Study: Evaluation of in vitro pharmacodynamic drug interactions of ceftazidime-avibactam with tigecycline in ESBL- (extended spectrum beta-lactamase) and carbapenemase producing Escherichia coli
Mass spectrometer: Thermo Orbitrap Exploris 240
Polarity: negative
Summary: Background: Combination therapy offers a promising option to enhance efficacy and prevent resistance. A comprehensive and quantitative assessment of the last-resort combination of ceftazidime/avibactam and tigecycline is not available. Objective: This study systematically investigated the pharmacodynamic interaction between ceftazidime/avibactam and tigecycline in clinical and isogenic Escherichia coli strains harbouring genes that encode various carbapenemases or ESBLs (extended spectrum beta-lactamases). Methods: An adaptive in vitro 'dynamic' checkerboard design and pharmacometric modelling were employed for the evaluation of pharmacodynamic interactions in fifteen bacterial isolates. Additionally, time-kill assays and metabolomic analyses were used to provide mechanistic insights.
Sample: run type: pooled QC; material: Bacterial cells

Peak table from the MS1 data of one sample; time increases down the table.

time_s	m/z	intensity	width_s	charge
145	309.1705	1.2e5	12	-
146	326.1108	1.6e6	7	1
146	266.0896	5.2e5	7	1
146	424.1498	3.8e5	6	1
146	83.0251	1.3e6	4	-
146	65.0146	9.6e5	16	-
146	109.0408	4.4e5	4	-
146	167.9319	3.5e5	6	-
146	91.0302	3.4e5	4	-
146	107.0364	3.3e5	2	-
146	124.0517	2.9e5	2	-
146	350.0514	2.8e5	6	1
146	145.0521	2.8e5	2	-
146	132.0569	2.4e5	4	-
146	130.0412	2.0e5	2	-
146	92.0255	1.8e5	4	-
146	133.0521	1.7e5	2	-
146	131.0365	1.6e5	4	-
146	118.0412	1.4e5	4	-
146	65.9986	1.4e5	4	-
146	120.0568	1.4e5	4	-
146	159.0678	1.3e5	4	-
146	157.0522	1.3e5	9	-
146	148.0518	1.2e5	2	-
146	190.8948	1.1e5	4	-
146	186.0787	1.1e5	5	-
146	150.0674	1.1e5	4	-
146	105.0459	1.0e5	5	-
146	82.0299	1.0e5	4	-
146	123.0565	9.9e4	4	-
146	134.0361	9.6e4	2	-
146	97.0408	9.4e4	2	-
146	147.0678	8.8e4	6	-
146	122.0361	8.6e4	4	-
146	136.0518	8.1e4	4	-
146	107.0252	8.0e4	2	-
146	138.0674	7.9e4	2	-
146	110.0361	7.9e4	4	-
146	67.0302	7.7e4	3	-
147	84.9512	1.6e6	6	-
147	188.8977	1.8e5	4	-
147	169.9289	1.1e5	6	-
148	327.0239	8.2e4	6	-
151	61.0182	2.1e6	4	-
151	157.0522	1.0e5	3	-
151	133.0521	8.1e4	5	-
151	374.1727	7.9e4	8	-
152	121.0296	2.4e5	14	-
152	133.9919	1.7e6	6	1
152	80.9652	9.7e4	7	-
154	168.8364	7.7e4	14	-
155	264.0297	2.2e5	6	1
155	171.8320	1.9e5	14	-
155	329.1528	1.2e5	16	1
156	141.0170	1.3e6	33	-
157	167.8368	5.1e5	6	-
157	194.9060	1.9e5	16	-
158	170.8334	1.3e5	14	-
158	106.0411	2.1e6	3	-
158	133.0521	8.9e4	5	-
159	94.9951	1.8e5	8	-
159	135.0313	1.2e6	13	-
160	61.0182	2.1e6	4	-
161	106.0411	1.6e6	3	-
161	241.9964	8.5e4	7	-
161	202.1086	8.7e4	11	-
163	73.0295	1.1e6	16	-
163	136.8633	1.9e5	27	-
164	145.0521	1.3e5	2	-
165	376.1650	4.8e5	11	1
166	340.1881	1.0e6	10	1
166	403.1840	6.7e5	11	1
166	121.0296	1.2e6	11	1
167	155.0019	4.3e5	4	-
167	379.1014	3.3e5	7	1
167	136.0284	1.3e5	9	-
167	171.0081	1.3e5	12	-
167	192.9900	1.3e5	12	-
168	61.0181	2.2e6	12	-
168	293.0518	6.1e5	9	1
168	217.0344	1.7e5	11	-
168	232.9297	1.4e5	7	-
169	61.0182	2.1e6	3	-
169	309.0258	3.3e5	9	-
169	220.0089	3.5e5	11	-
169	115.0038	3.3e5	14	1
169	71.0139	1.5e5	16	-
171	314.2088	2.3e5	9	1
171	377.2048	1.0e5	9	-
171	136.9915	9.5e4	9	-
173	107.0364	1.8e5	4	-
173	186.0787	1.4e5	3	-
173	132.0569	1.3e5	3	-
173	157.0523	1.0e5	3	-
173	159.0679	1.0e5	3	-
173	163.0627	9.7e4	4	-
173	130.0412	8.9e4	6	-
173	198.0787	8.5e4	3	-
173	133.0521	8.4e4	9	-
173	118.0412	7.8e4	5	-
173	171.0679	1.4e5	4	-
174	110.9759	3.8e5	7	-
174	101.0245	1.6e5	11	-
176	167.8369	4.0e5	4	-
177	129.0195	2.3e5	18	-
177	190.0372	9.3e4	16	-
178	73.0295	9.5e5	4	-
178	171.8319	1.6e5	7	-
178	149.0279	1.3e5	21	-
178	106.0411	9.3e5	3	-
178	169.8338	3.8e5	13	-
179	172.0981	1.5e5	10	1
179	136.8633	1.2e5	6	-
179	65.0146	7.1e5	48	-
179	83.0251	5.8e5	8	-
179	132.0569	1.1e5	6	-
179	66.0098	9.2e4	3	-
180	61.0181	2.0e6	6	-
180	168.8364	1.0e5	11	-
181	170.8334	1.7e5	12	-
181	229.1559	7.2e5	19	1
181	172.8302	8.4e4	12	-
182	171.8320	1.4e5	6	-
184	73.0296	9.5e5	15	-
184	194.8558	1.5e5	4	-
184	180.9237	1.4e5	43	-
184	136.8634	1.4e5	5	-
184	61.0181	2.1e6	3	-
184	356.1720	3.5e5	48	-
187	61.0182	2.1e6	2	-
187	155.0020	4.1e5	4	1
188	194.8558	2.1e5	11	-
188	217.8784	1.6e5	11	-
188	61.0181	2.2e6	4	-
188	197.8524	1.2e5	12	-
188	518.8243	7.7e4	8	-
189	209.9492	2.3e6	5	1
189	244.8973	2.0e6	6	1
189	198.9045	2.7e5	6	-
189	161.9138	2.5e5	8	-
189	417.8733	1.3e5	7	-
189	231.9436	1.1e5	8	-
189	250.8919	7.8e4	6	-
189	243.8995	1.0e6	8	-
189	221.8748	5.3e5	8	-
189	223.8726	3.1e5	7	-
189	248.8937	2.2e5	6	-
189	304.1152	2.2e5	13	1
189	159.8870	1.2e5	8	-
189	433.8471	1.1e5	8	-
189	225.9267	9.8e4	8	-
190	99.0088	3.3e5	36	-
190	162.9401	1.6e5	9	-
190	132.0569	1.5e5	3	-
190	145.0522	1.5e5	4	-
190	130.0412	1.1e5	3	-
190	120.0569	1.1e5	3	-
190	133.0521	8.8e4	4	-
190	159.0677	8.4e4	3	-
191	245.8949	3.7e5	9	-
191	136.8633	1.2e5	6	-
191	195.8554	1.1e5	11	-
193	99.0088	4.9e5	3	-
193	109.0408	2.8e5	5	-
193	107.0364	2.0e5	4	-
193	196.8531	1.7e5	13	-
193	171.0679	1.6e5	4	-
193	107.0445	1.3e5	5	-
193	130.0412	1.2e5	4	-
193	163.0628	1.1e5	3	-
193	157.0521	1.1e5	3	-
193	159.0678	1.1e5	2	-
193	92.0255	1.1e5	4	-
193	133.0521	8.5e4	5	-
193	124.0518	1.7e5	4	-
193	145.0521	1.6e5	3	-
193	132.0569	1.3e5	4	-
193	186.0787	1.1e5	4	-
193	203.9397	9.5e4	5	-
193	65.9986	9.0e4	5	-
193	118.0412	8.5e4	4	-
195	136.8634	1.3e5	3	-
197	167.8369	4.3e5	6	-
197	131.0355	3.7e5	4	-
198	129.0559	3.9e5	4	1
198	153.0195	2.2e5	22	1
198	99.0089	9.6e5	6	-
199	129.0559	3.9e5	17	1
199	145.0522	1.7e5	4	-
199	132.0568	1.6e5	4	-
199	107.0364	1.6e5	4	-
199	107.0445	1.4e5	4	-
199	159.0678	1.1e5	4	-
199	130.0412	1.1e5	4	-
199	163.0627	1.1e5	6	-
199	118.0412	8.7e4	4	-
199	169.8338	4.9e5	22	-
199	171.8320	2.0e5	21	-
199	170.8334	1.3e5	24	-
200	171.0678	1.3e5	4	-
200	186.0787	9.6e4	4	-
201	99.0088	1.2e6	6	-
201	131.0351	5.1e5	9	1
201	213.0382	1.0e5	12	-
201	168.8364	8.2e4	24	-
203	61.0182	2.1e6	4	-
203	73.0295	1.0e6	4	-
204	116.9286	2.1e5	68	-
204	162.0423	1.1e5	13	-
205	208.9347	1.2e5	22	-
206	61.0181	2.0e6	3	-
206	73.0295	1.0e6	4	-
206	275.1038	1.3e5	9	1
206	330.2037	8.6e4	31	1
208	190.0545	9.3e4	11	-
209	106.0411	9.8e5	3	-
210	232.9248	1.1e5	24	-
212	172.9580	1.5e5	28	-
214	61.0181	2.1e6	11	-
214	145.0521	1.1e5	4	-
216	136.8633	1.2e5	16	-
217	73.0295	1.1e6	11	-
218	152.0296	4.4e5	4	-
219	65.0146	7.8e5	13	-
219	107.0364	2.2e5	3	-
219	145.0521	2.0e5	3	-
219	132.0568	1.6e5	3	-
219	107.0445	1.5e5	3	-
219	130.0412	1.2e5	3	-
219	136.8633	1.1e5	4	-
219	118.0412	9.7e4	3	-
219	133.0521	9.2e4	3	-
219	159.0679	9.0e4	3	-
219	131.0364	8.8e4	3	-
220	73.0295	1.2e6	4	-
221	141.0170	1.3e6	21	-
221	200.0024	7.7e4	9	-
222	61.0181	2.2e6	2	-
223	108.0204	2.2e5	6	-
223	65.0146	1.4e6	2	1
223	155.0019	4.9e5	72	-
223	92.0255	2.3e5	3	-
223	66.0098	2.0e5	3	-
223	131.0364	1.9e5	4	-
223	122.0361	1.1e5	7	-
223	118.0412	1.1e5	7	-
223	116.0255	1.0e5	2	-
223	134.0361	8.1e4	3	-
223	69.0095	8.0e4	2	-
223	67.0302	8.0e4	3	-
223	117.0205	7.7e4	2	-
224	179.0351	1.1e5	13	-
224	65.0145	4.8e5	3	1
224	107.0445	1.5e5	7	-
224	158.9392	1.0e5	168	-
225	241.1194	1.4e6	14	1
225	250.9515	2.0e5	20	-
225	304.1151	1.7e5	14	1
226	61.0181	2.2e6	8	-
226	214.0219	4.7e5	22	1
226	171.0678	1.8e5	5	-
226	157.0521	1.4e5	6	-
226	186.0786	1.4e5	4	-
226	159.0678	9.4e4	7	-
226	213.0895	9.3e4	4	-
226	172.0630	8.8e4	6	-
226	198.0786	8.7e4	6	-
227	152.0233	2.0e5	18	-
227	151.0223	1.1e5	11	-
228	65.0145	6.3e5	4	-
228	341.0157	2.5e5	14	-
228	107.0364	2.4e5	7	-
228	108.0204	2.3e5	13	1
228	145.0521	1.7e5	4	-
228	132.0568	1.5e5	7	-
228	130.0412	1.2e5	7	-
228	133.0521	1.1e5	7	-
228	163.0627	9.7e4	8	-
228	73.0295	1.2e6	14	-
229	325.0417	6.4e5	16	1
229	248.9246	1.2e5	17	-
229	121.0296	8.4e4	6	-
230	208.9848	8.2e4	16	-
231	236.0038	2.9e5	22	1
231	186.1137	1.1e5	21	-
232	106.0411	9.7e5	3	-
232	147.0663	9.5e4	56	-
233	170.0919	4.8e5	9	-
233	61.0181	2.2e6	3	-
234	196.0113	7.7e4	21	-
234	136.8633	1.1e5	24	-
234	348.1602	1.0e5	14	-
235	83.0251	1.1e6	12	-
235	65.0145	1.1e6	7	-
235	107.0364	2.6e5	6	-
235	92.0255	2.0e5	5	-
235	124.0517	1.9e5	7	-
235	66.0098	1.9e5	3	-
235	130.0411	1.5e5	6	-
235	131.0364	1.4e5	4	-
235	90.0098	1.3e5	4	-
235	65.9986	1.3e5	6	-
235	122.0361	1.0e5	6	-
235	134.0361	9.7e4	4	-
235	67.0302	8.1e4	4	-
236	109.0408	3.5e5	6	-
236	145.0521	2.0e5	6	-
236	159.0678	1.3e5	6	-
236	157.0521	1.3e5	6	-
236	133.0521	1.2e5	6	-
236	163.0627	1.2e5	6	-
236	82.0299	1.0e5	6	-
236	148.0518	8.2e4	6	-
236	105.0459	8.2e4	6	-
236	171.0678	2.0e5	5	-
236	132.0568	1.9e5	6	-
236	120.0568	1.4e5	6	-
236	186.0786	1.4e5	6	-
236	121.0521	1.1e5	5	-
236	198.0786	9.4e4	4	-
238	132.8679	3.7e5	31	-
239	87.0088	3.8e5	4	-
240	65.0145	5.0e5	2	-
241	117.0558	1.0e5	18	-
241	61.0181	2.0e6	3	-
241	141.0170	1.2e6	3	-
241	87.0088	5.8e5	2	-
241	65.0145	4.9e5	6	-
241	326.2087	8.7e4	17	-
243	106.0412	1.9e6	4	-
243	73.0295	1.1e6	12	-
244	61.0181	2.1e6	4	-
244	194.9060	2.6e5	31	-
244	316.1878	1.3e5	16	-
246	106.0411	1.9e6	3	-
246	186.0787	1.4e5	3	-
246	145.0521	1.2e5	3	-
246	198.0786	9.6e4	3	-
246	159.0679	9.2e4	3	-
246	304.9791	8.5e4	37	-
247	87.0088	8.5e5	9	1
247	329.1528	8.7e4	36	-
248	106.0411	6.9e5	3	-
251	170.0919	2.2e6	11	-
251	65.0145	4.8e5	6	-
251	283.0685	2.9e5	12	1
251	164.0719	1.7e5	12	-
252	87.0088	7.1e5	6	-
253	61.0182	2.1e6	3	-
253	141.0170	1.3e6	18	-
253	137.1046	5.7e5	11	-
253	133.9919	1.1e5	82	-
253	136.8633	1.0e5	11	-
254	236.9529	8.6e4	39	-
254	83.0251	8.5e5	10	-
254	65.0146	6.2e5	6	-
254	107.0364	2.6e5	3	-
254	145.0522	2.1e5	3	-
254	132.0569	1.7e5	3	-
254	133.0521	1.1e5	3	-
254	159.0679	7.9e4	5	-
254	177.0784	7.8e4	16	-
256	137.1046	7.8e5	5	-
258	171.0678	1.6e5	4	-
258	186.0787	9.6e4	4	-
258	198.0786	8.4e4	4	-
258	213.0896	8.2e4	3	-
259	145.0521	1.6e5	2	-
259	163.0627	7.9e4	4	-
259	132.0568	1.7e5	2	-
259	107.0445	1.3e5	3	-
259	130.0412	1.0e5	3	-
260	61.0181	2.1e6	6	-
260	130.0875	2.4e5	12	-
261	73.0295	6.3e5	14	-
262	349.0770	1.1e5	14	1
263	303.0502	8.6e4	12	1
263	132.8680	4.3e5	10	-
263	330.0694	1.9e5	12	1
264	169.0887	1.5e5	14	-
265	65.0146	7.2e5	8	-
265	109.0408	3.5e5	3	-
265	107.0364	2.2e5	3	-
265	107.0445	2.1e5	3	-
265	171.0678	2.1e5	3	-
265	132.0569	1.9e5	3	-
265	157.0521	1.9e5	3	-
265	124.0518	1.8e5	3	-
265	130.0412	1.7e5	3	-
265	131.0365	1.4e5	4	-
265	159.0679	1.3e5	4	-
265	120.0569	1.3e5	3	-
265	186.0787	1.3e5	4	-
265	92.0255	1.2e5	3	-
265	133.0521	1.2e5	3	-
265	118.0412	1.1e5	3	-
265	163.0628	1.0e5	3	-
265	148.0518	8.9e4	4	-
265	121.0521	8.9e4	4	-
265	136.0517	8.0e4	5	-
